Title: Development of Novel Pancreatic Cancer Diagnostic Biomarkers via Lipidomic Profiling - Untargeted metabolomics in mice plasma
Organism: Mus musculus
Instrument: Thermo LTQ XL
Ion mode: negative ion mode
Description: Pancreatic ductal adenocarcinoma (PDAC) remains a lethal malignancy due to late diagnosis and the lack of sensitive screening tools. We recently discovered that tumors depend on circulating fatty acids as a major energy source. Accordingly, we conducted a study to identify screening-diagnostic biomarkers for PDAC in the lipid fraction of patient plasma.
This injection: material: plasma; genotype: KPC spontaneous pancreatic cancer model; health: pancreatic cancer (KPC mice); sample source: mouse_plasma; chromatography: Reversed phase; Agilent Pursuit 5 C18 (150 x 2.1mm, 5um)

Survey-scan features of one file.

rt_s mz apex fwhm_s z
539 832.601 8.6e4 12 1
539 186.981 6.2e4 16 -
539 174.961 4.7e4 13 -
539 192.972 2.9e4 11 -
539 160.946 2.6e4 17 -
539 115.292 2.2e4 5 -
539 102.975 3.6e4 12 -
539 200.997 2.0e4 9 -
541 527.443 3.5e4 7 -
543 110.984 5.0e4 86 -
543 115.286 3.1e4 4 -
546 115.274 2.9e4 3 -
547 638.567 2.1e4 3 -
549 855.652 5.4e4 13 1
554 229.024 2.6e4 10 -
555 187.007 2.9e4 7 -
556 173.117 4.6e4 21 -
556 187.133 3.5e4 18 -
556 157.011 2.7e4 20 -
556 327.288 2.4e4 14 -
563 858.615 3.9e4 13 -
566 115.290 3.0e4 7 -
566 138.019 2.6e4 78 -
566 145.914 2.6e4 4 -
566 229.071 2.7e4 5 -
568 690.599 1.2e5 10 1
568 257.210 3.7e4 30 -
568 313.273 2.8e4 28 -
570 239.066 2.2e4 9 -
573 299.257 3.4e4 27 -
573 271.226 3.1e4 27 -
573 285.242 3.6e4 26 -
573 201.148 3.0e4 26 -
578 527.443 5.8e4 9 -
579 684.609 2.2e5 10 1
579 115.280 5.5e4 9 -
579 77.172 3.8e4 7 -
580 854.667 1.6e5 9 1
580 828.651 5.0e4 10 -
581 710.625 1.4e5 9 1
